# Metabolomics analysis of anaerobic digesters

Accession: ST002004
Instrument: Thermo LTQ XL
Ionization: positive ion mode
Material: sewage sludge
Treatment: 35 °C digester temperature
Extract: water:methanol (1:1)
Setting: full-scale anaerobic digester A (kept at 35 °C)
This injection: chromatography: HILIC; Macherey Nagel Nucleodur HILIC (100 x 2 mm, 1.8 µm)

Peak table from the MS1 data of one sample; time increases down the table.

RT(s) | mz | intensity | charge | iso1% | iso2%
548 | 278.955 | 1.2e4 | - | - | -
548 | 664.836 | 1.1e4 | - | - | -
549 | 607.376 | 2.6e4 | - | - | -
549 | 335.110 | 2.0e4 | - | - | -
549 | 275.110 | 1.2e4 | - | - | -
549 | 96.921 | 9.9e3 | - | - | -
550 | 150.058 | 5.1e4 | - | - | -
550 | 319.136 | 1.8e4 | - | - | -
550 | 297.991 | 1.6e4 | - | - | -
550 | 155.087 | 1.2e4 | - | - | -
550 | 59.073 | 9.4e3 | - | - | -
550 | 237.944 | 9.0e3 | - | - | -
551 | 140.001 | 1.9e5 | - | - | -
551 | 203.139 | 7.5e4 | 1 | 17 | -
551 | 382.028 | 9.8e3 | - | - | -
552 | 158.996 | 6.2e4 | - | - | -
552 | 153.089 | 3.5e4 | - | - | -
552 | 398.001 | 1.3e4 | - | - | -
552 | 334.197 | 9.1e3 | - | - | -
552 | 206.046 | 8.3e3 | - | - | -
553 | 665.418 | 2.3e4 | - | - | -
553 | 455.347 | 1.6e4 | - | - | -
553 | 294.929 | 1.3e4 | - | - | -
553 | 222.152 | 1.0e4 | - | - | -
553 | 662.369 | 9.6e3 | - | - | -
554 | 86.096 | 1.5e4 | - | - | -
554 | 247.166 | 1.1e4 | - | - | -
554 | 286.095 | 9.2e3 | - | - | -
554 | 120.966 | 6.7e4 | - | - | -
554 | 104.992 | 2.8e4 | - | - | -
554 | 112.895 | 1.7e4 | - | - | -
554 | 639.855 | 1.7e4 | 2 | 64 | -
554 | 316.985 | 1.6e4 | - | - | -
554 | 363.162 | 1.6e4 | - | - | -
554 | 359.228 | 1.6e4 | - | - | -
554 | 673.415 | 1.2e4 | - | - | -
554 | 60.349 | 1.1e4 | - | - | -
554 | 204.016 | 1.1e4 | - | - | -
554 | 269.098 | 9.3e3 | - | - | -
554 | 324.060 | 8.8e3 | - | - | -
555 | 256.973 | 2.2e4 | - | - | -
555 | 629.390 | 2.1e4 | - | - | -
555 | 379.136 | 2.1e4 | - | - | -
555 | 686.348 | 1.9e4 | - | - | -
555 | 665.920 | 1.8e4 | - | - | -
555 | 260.044 | 1.7e4 | - | - | -
555 | 224.069 | 1.5e4 | - | - | -
555 | 286.098 | 1.4e4 | - | - | -
555 | 104.107 | 1.0e4 | - | - | -
556 | 165.109 | 1.1e5 | - | - | -
556 | 675.883 | 1.9e4 | 2 | 84 | -
556 | 651.905 | 1.6e4 | - | - | -
556 | 217.004 | 1.5e4 | - | - | -
556 | 286.127 | 1.5e4 | - | - | -
556 | 348.053 | 1.5e4 | - | - | -
556 | 687.934 | 1.4e4 | - | - | -
556 | 241.049 | 1.1e4 | - | - | -
556 | 164.080 | 9.4e3 | - | - | -
556 | 354.941 | 8.4e3 | - | - | -
557 | 60.044 | 3.2e5 | - | - | -
557 | 196.952 | 7.5e4 | - | - | -
557 | 179.048 | 7.0e4 | - | - | -
557 | 325.072 | 4.7e4 | - | - | -
557 | 330.042 | 2.3e4 | - | - | -
557 | 81.044 | 1.3e4 | - | - | -
557 | 237.090 | 1.0e4 | - | - | -
558 | 246.144 | 1.5e4 | - | - | -
558 | 346.163 | 1.1e4 | - | - | -
559 | 304.063 | 2.4e4 | - | - | -
559 | 414.321 | 9.3e3 | - | - | -
560 | 286.120 | 4.6e4 | - | - | -
560 | 651.404 | 1.9e4 | - | - | -
560 | 193.144 | 1.1e4 | - | - | -
560 | 112.896 | 8.9e3 | - | - | -
561 | 287.036 | 8.9e4 | - | - | -
561 | 697.897 | 1.8e4 | 2 | 71 | -
561 | 320.181 | 8.6e3 | - | - | -
562 | 178.125 | 3.2e4 | - | - | -
562 | 324.992 | 1.8e4 | - | - | -
562 | 309.098 | 1.6e4 | - | - | -
562 | 478.974 | 1.4e4 | - | - | -
562 | 661.867 | 1.3e4 | - | - | -
563 | 60.044 | 3.3e5 | - | - | -
563 | 136.940 | 1.2e5 | - | - | -
563 | 118.086 | 5.4e4 | - | - | -
563 | 384.082 | 3.3e4 | - | - | -
563 | 326.066 | 3.2e4 | - | - | -
563 | 687.433 | 2.1e4 | - | - | -
563 | 683.880 | 1.4e4 | - | - | -
563 | 164.118 | 1.3e4 | - | - | -
563 | 407.188 | 1.1e4 | - | - | -
563 | 286.102 | 1.6e4 | - | - | -
563 | 708.361 | 1.4e4 | - | - | -
563 | 83.060 | 8.2e3 | - | - | -
564 | 140.001 | 1.8e5 | - | - | -
564 | 170.128 | 7.1e4 | - | - | -
564 | 218.033 | 3.5e4 | - | - | -
564 | 310.092 | 1.6e4 | - | - | -
564 | 98.975 | 1.2e4 | - | - | -
565 | 60.044 | 3.6e5 | - | - | -
565 | 74.096 | 1.8e5 | - | - | -
565 | 267.172 | 8.6e3 | - | - | -
566 | 219.134 | 5.1e4 | - | - | -
566 | 309.099 | 2.1e4 | - | - | -
566 | 423.162 | 1.6e4 | - | - | -
566 | 315.031 | 1.5e4 | - | - | -
566 | 290.171 | 1.3e4 | - | - | -
566 | 324.061 | 1.2e4 | - | - | -
566 | 662.370 | 1.1e4 | - | - | -
567 | 192.141 | 9.1e4 | - | - | -
567 | 223.074 | 2.1e4 | - | - | -
567 | 719.911 | 2.0e4 | 2 | 94 | -
567 | 207.159 | 1.3e4 | - | - | -
567 | 124.086 | 1.1e4 | - | - | -
567 | 222.152 | 9.7e3 | - | - | -
567 | 286.254 | 9.3e3 | - | - | -
567 | 730.876 | 8.3e3 | - | - | -
568 | 430.304 | 1.3e4 | - | - | -
569 | 64.015 | 3.5e5 | - | - | -
569 | 204.142 | 1.4e4 | - | - | -
569 | 673.416 | 1.2e4 | - | - | -
569 | 237.944 | 9.2e3 | - | - | -
570 | 180.978 | 3.3e4 | - | - | -
570 | 479.309 | 1.6e4 | - | - | -
570 | 467.188 | 1.6e4 | - | - | -
571 | 219.017 | 7.2e4 | - | - | -
571 | 120.966 | 5.8e4 | - | - | -
571 | 164.106 | 4.4e4 | - | - | -
571 | 178.125 | 3.5e4 | - | - | -
571 | 199.039 | 3.0e4 | - | - | -
571 | 204.141 | 3.0e4 | - | - | -
571 | 104.992 | 1.9e4 | - | - | -
571 | 288.120 | 1.5e4 | - | - | -
571 | 214.084 | 1.2e4 | - | - | -
571 | 306.263 | 1.0e4 | - | - | -
571 | 203.139 | 8.7e4 | - | - | -
571 | 256.939 | 1.6e4 | - | - | -
571 | 117.113 | 1.4e4 | - | - | -
571 | 752.388 | 1.1e4 | - | - | -
571 | 673.918 | 8.3e3 | - | - | -
572 | 289.113 | 2.3e4 | - | - | -
572 | 343.003 | 2.2e4 | - | - | -
572 | 709.446 | 2.1e4 | 2 | 83 | -
572 | 260.044 | 2.1e4 | - | - | -
572 | 731.458 | 1.7e4 | 2 | 85 | -
572 | 309.095 | 1.7e4 | - | - | -
572 | 220.075 | 1.2e4 | - | - | -
572 | 182.031 | 1.1e4 | - | - | -
572 | 705.896 | 9.9e3 | - | - | -
573 | 325.073 | 6.7e4 | - | - | -
573 | 326.068 | 5.8e4 | - | - | -
573 | 268.103 | 4.6e4 | - | - | -
573 | 286.107 | 4.3e4 | - | - | -
573 | 145.108 | 4.2e4 | - | - | -
573 | 158.012 | 2.5e4 | - | - | -
573 | 138.938 | 1.9e4 | - | - | -
573 | 183.047 | 1.7e4 | - | - | -
573 | 286.128 | 1.7e4 | - | - | -
573 | 274.176 | 1.6e4 | - | - | -
573 | 742.425 | 1.3e4 | 2 | 76 | -
573 | 286.092 | 1.2e4 | - | - | -
573 | 763.937 | 1.1e4 | - | - | -
574 | 60.044 | 3.2e5 | - | - | -
574 | 165.109 | 2.3e5 | - | - | -
574 | 305.047 | 1.1e5 | 1 | 8 | 9
574 | 695.429 | 2.5e4 | 2 | 44 | -
574 | 511.214 | 1.7e4 | - | - | -
574 | 77.071 | 1.2e4 | - | - | -
574 | 430.301 | 1.2e4 | - | - | -
574 | 370.295 | 1.0e4 | - | - | -
574 | 158.985 | 9.4e3 | - | - | -
575 | 88.075 | 1.8e5 | - | - | -
575 | 268.096 | 3.7e4 | - | - | -
575 | 316.063 | 2.1e4 | - | - | -
575 | 345.170 | 1.8e4 | - | - | -
575 | 354.039 | 1.5e4 | - | - | -
575 | 479.276 | 1.1e4 | - | - | -
575 | 324.062 | 9.7e3 | - | - | -
576 | 286.107 | 4.4e4 | - | - | -
576 | 212.086 | 2.4e4 | - | - | -
576 | 305.087 | 1.5e4 | - | - | -
576 | 222.152 | 1.3e4 | - | - | -
576 | 525.866 | 9.4e3 | - | - | -
578 | 131.162 | 1.4e4 | - | - | -
578 | 254.157 | 1.0e4 | - | - | -
578 | 204.016 | 1.0e4 | - | - | -
578 | 164.098 | 8.1e3 | - | - | -
579 | 332.058 | 3.0e5 | 1 | 7 | 8
579 | 322.073 | 6.2e4 | - | - | -
579 | 224.070 | 4.8e4 | - | - | -
579 | 326.065 | 4.4e4 | - | - | -
579 | 178.125 | 3.7e4 | - | - | -
579 | 370.014 | 2.8e4 | - | - | -
579 | 741.924 | 1.6e4 | - | - | -
579 | 146.099 | 1.4e4 | - | - | -
580 | 775.483 | 1.1e4 | - | - | -
581 | 349.084 | 3.5e4 | - | - | -
581 | 260.160 | 2.2e4 | - | - | -
581 | 523.000 | 1.8e4 | - | - | -
581 | 72.080 | 1.8e4 | - | - | -
581 | 493.649 | 1.5e4 | - | - | -
581 | 287.121 | 1.2e4 | - | - | -
581 | 717.442 | 1.2e4 | - | - | -
581 | 515.300 | 1.1e4 | - | - | -
581 | 553.207 | 9.6e3 | - | - | -
582 | 165.109 | 2.2e5 | - | - | -
582 | 164.106 | 5.8e4 | - | - | -
582 | 158.012 | 2.0e4 | - | - | -
582 | 114.091 | 1.4e4 | - | - | -
582 | 79.990 | 9.8e3 | - | - | -
583 | 130.159 | 2.0e5 | - | - | -
583 | 88.075 | 1.8e5 | - | - | -
583 | 81.988 | 4.1e4 | - | - | -
583 | 286.098 | 1.7e4 | - | - | -
583 | 240.999 | 1.3e4 | - | - | -
583 | 398.002 | 1.2e4 | - | - | -
583 | 205.118 | 9.9e3 | - | - | -
583 | 537.676 | 9.0e3 | 3 | 102 | -
584 | 64.015 | 3.2e5 | - | - | -
584 | 308.095 | 2.6e5 | 1 | 8 | -
584 | 176.139 | 1.4e5 | - | - | -
584 | 247.058 | 1.6e4 | - | - | -
584 | 112.896 | 1.1e4 | - | - | -
585 | 268.098 | 5.2e4 | - | - | -
585 | 197.059 | 4.1e4 | - | - | -
585 | 189.123 | 3.3e4 | - | - | -
585 | 164.119 | 1.8e4 | - | - | -
585 | 246.144 | 1.6e4 | - | - | -
585 | 593.201 | 1.4e4 | - | - | -
585 | 105.042 | 1.3e4 | - | - | -
585 | 493.984 | 1.3e4 | - | - | -
585 | 508.325 | 1.3e4 | 3 | 88 | -
585 | 81.044 | 1.0e4 | - | - | -
586 | 609.175 | 3.4e4 | - | - | -
586 | 150.094 | 1.3e4 | - | - | -
586 | 753.472 | 9.3e3 | - | - | -
586 | 523.334 | 8.8e3 | - | - | -
587 | 263.178 | 1.3e5 | - | - | -
587 | 281.189 | 7.2e4 | - | - | -
587 | 378.980 | 1.2e4 | - | - | -
587 | 131.162 | 1.0e4 | - | - | -
587 | 449.216 | 1.1e5 | 1 | 9 | -
587 | 330.151 | 4.1e4 | - | - | -
587 | 151.096 | 9.2e3 | - | - | -
588 | 164.106 | 7.1e4 | - | - | -
588 | 286.107 | 6.0e4 | - | - | -
588 | 342.027 | 3.1e4 | - | - | -
588 | 146.093 | 1.8e4 | - | - | -
588 | 382.041 | 1.7e4 | - | - | -
588 | 268.081 | 1.3e4 | - | - | -
588 | 124.095 | 1.2e4 | - | - | -
588 | 222.112 | 1.2e4 | - | - | -
588 | 571.219 | 1.2e4 | - | - | -
588 | 194.711 | 1.0e4 | - | - | -
589 | 327.045 | 1.1e4 | - | - | -
590 | 286.100 | 2.2e4 | - | - | -
590 | 343.022 | 1.3e4 | - | - | -
590 | 274.274 | 8.8e3 | - | - | -
591 | 643.084 | 1.7e4 | - | - | -
591 | 361.121 | 1.4e4 | - | - | -
591 | 622.655 | 1.1e4 | - | - | -
592 | 303.042 | 4.0e4 | - | - | -
592 | 269.100 | 1.1e4 | - | - | -
592 | 286.183 | 8.8e3 | - | - | -
593 | 304.063 | 8.1e4 | - | - | -
593 | 286.120 | 5.1e4 | - | - | -
593 | 362.105 | 1.1e4 | - | - | -
593 | 304.295 | 1.1e4 | - | - | -
593 | 115.086 | 9.1e3 | - | - | -
593 | 301.847 | 9.0e3 | - | - | -
594 | 324.086 | 1.7e4 | - | - | -
594 | 613.641 | 1.6e4 | - | - | -
594 | 82.096 | 9.2e3 | - | - | -
595 | 630.668 | 1.8e4 | 2 | 69 | -
595 | 303.076 | 1.7e5 | 1 | 15 | -
595 | 320.103 | 8.3e4 | - | - | -
595 | 320.085 | 7.0e4 | - | - | -
595 | 303.050 | 5.8e4 | - | - | -
595 | 320.114 | 2.5e4 | - | - | -
595 | 451.064 | 2.5e4 | - | - | -
595 | 303.032 | 2.3e4 | - | - | -
595 | 306.075 | 1.4e4 | - | - | -
596 | 303.085 | 5.9e4 | - | - | -
596 | 320.076 | 3.0e4 | - | - | -
596 | 303.093 | 2.4e4 | - | - | -
596 | 303.099 | 2.3e4 | - | - | -
596 | 286.127 | 2.3e4 | - | - | -
596 | 269.101 | 2.3e4 | - | - | -
596 | 286.130 | 1.4e4 | - | - | -
596 | 146.094 | 1.3e4 | - | - | -
596 | 84.649 | 9.4e3 | - | - | -
597 | 303.039 | 2.4e4 | - | - | -
597 | 307.059 | 2.3e4 | - | - | -
597 | 414.321 | 1.6e4 | - | - | -
597 | 168.068 | 1.1e4 | - | - | -
597 | 260.160 | 1.1e4 | - | - | -
598 | 303.060 | 1.6e5 | 1 | 34 | 14
598 | 268.103 | 1.2e5 | - | - | -
598 | 391.284 | 1.1e4 | - | - | -
599 | 305.076 | 2.2e4 | - | - | -
599 | 288.120 | 1.9e4 | - | - | -
600 | 165.109 | 1.6e5 | - | - | -
600 | 289.113 | 2.7e4 | - | - | -
600 | 303.036 | 2.3e4 | - | - | -
600 | 303.103 | 2.2e4 | - | - | -
600 | 286.044 | 1.5e4 | - | - | -
600 | 286.183 | 1.5e4 | - | - | -
600 | 320.176 | 1.4e4 | - | - | -
600 | 303.114 | 1.3e4 | - | - | -
600 | 285.973 | 1.1e4 | - | - | -
600 | 194.712 | 1.0e4 | - | - | -
601 | 146.093 | 2.4e4 | - | - | -
601 | 458.347 | 1.5e4 | - | - | -
602 | 189.123 | 3.2e4 | - | - | -
602 | 320.012 | 9.9e3 | - | - | -
602 | 77.071 | 9.5e3 | - | - | -
602 | 60.044 | 3.2e5 | - | - | -
602 | 115.086 | 9.4e3 | - | - | -
603 | 320.113 | 2.0e4 | - | - | -
603 | 301.052 | 1.3e4 | - | - | -
604 | 151.096 | 1.2e4 | - | - | -
605 | 229.154 | 2.8e4 | - | - | -
605 | 303.089 | 2.5e4 | - | - | -
605 | 370.295 | 2.4e4 | - | - | -
605 | 269.106 | 1.4e4 | - | - | -
605 | 193.143 | 1.2e4 | - | - | -
606 | 164.106 | 6.8e4 | - | - | -
606 | 164.140 | 1.8e4 | - | - | -
606 | 144.101 | 1.5e4 | - | - | -
606 | 164.098 | 1.5e4 | - | - | -
606 | 195.122 | 1.3e4 | - | - | -
607 | 341.023 | 3.2e5 | 1 | 7 | 6
607 | 165.109 | 3.1e5 | 1 | 6 | -
607 | 268.097 | 6.8e4 | 1 | 21 | -
607 | 164.102 | 2.9e4 | - | - | -
607 | 151.096 | 1.2e4 | - | - | -
607 | 572.160 | 8.1e3 | - | - | -
608 | 164.079 | 1.8e4 | - | - | -
608 | 286.134 | 1.5e4 | - | - | -
609 | 286.108 | 4.0e4 | - | - | -
610 | 286.129 | 1.7e4 | - | - | -
610 | 166.106 | 2.2e5 | - | - | -
610 | 263.178 | 5.5e4 | - | - | -
610 | 277.052 | 3.5e4 | - | - | -
610 | 451.212 | 2.3e4 | - | - | -
610 | 331.171 | 1.5e4 | - | - | -
610 | 224.128 | 1.3e4 | - | - | -
610 | 274.274 | 1.2e4 | - | - | -
610 | 508.660 | 9.7e3 | - | - | -
610 | 260.044 | 9.2e3 | - | - | -
610 | 105.042 | 9.2e3 | - | - | -
611 | 570.163 | 5.7e4 | - | - | -
611 | 178.125 | 4.3e4 | - | - | -
611 | 204.141 | 2.3e4 | - | - | -
611 | 571.219 | 2.1e4 | - | - | -
611 | 450.213 | 1.5e4 | - | - | -
611 | 309.097 | 1.4e4 | - | - | -
611 | 214.083 | 1.3e4 | - | - | -
611 | 199.180 | 1.3e4 | - | - | -
611 | 302.305 | 1.0e4 | - | - | -
611 | 305.087 | 9.9e3 | - | - | -
612 | 326.065 | 2.7e4 | - | - | -
612 | 286.092 | 1.1e4 | - | - | -
613 | 449.216 | 1.8e5 | 1 | 12 | -
614 | 60.044 | 3.5e5 | - | - | -
614 | 401.177 | 6.2e4 | 1 | 14 | -
614 | 268.098 | 4.6e4 | - | - | -
614 | 226.122 | 1.7e4 | - | - | -
614 | 552.350 | 1.3e4 | 3 | 108 | -
614 | 266.156 | 1.3e4 | - | - | -
614 | 431.204 | 8.4e3 | - | - | -
615 | 176.139 | 1.7e5 | 1 | 6 | -
615 | 116.070 | 1.6e5 | 1 | 6 | -
615 | 192.141 | 8.0e4 | - | - | -
615 | 136.940 | 4.1e4 | - | - | -
615 | 281.189 | 4.1e4 | - | - | -
615 | 199.039 | 2.0e4 | - | - | -
615 | 222.152 | 1.9e4 | - | - | -
615 | 150.094 | 1.6e4 | - | - | -
615 | 384.082 | 1.2e4 | - | - | -
615 | 243.287 | 8.3e3 | - | - | -
616 | 330.151 | 4.2e4 | - | - | -
616 | 246.206 | 3.2e4 | - | - | -
616 | 218.033 | 2.8e4 | - | - | -
616 | 378.979 | 1.6e4 | - | - | -
616 | 132.101 | 1.5e4 | - | - | -
616 | 305.087 | 1.4e4 | - | - | -
616 | 264.181 | 8.9e3 | - | - | -
617 | 325.072 | 7.0e4 | - | - | -
617 | 364.091 | 3.1e4 | - | - | -
617 | 170.128 | 2.8e4 | - | - | -
617 | 212.086 | 2.8e4 | - | - | -
617 | 204.141 | 1.7e4 | - | - | -
617 | 557.683 | 1.6e4 | - | - | -
618 | 101.070 | 4.2e4 | - | - | -
618 | 164.116 | 3.7e4 | - | - | -
618 | 553.209 | 2.0e4 | - | - | -
618 | 269.096 | 1.2e4 | - | - | -
618 | 164.113 | 9.6e4 | - | - | -
618 | 242.087 | 2.7e4 | - | - | -
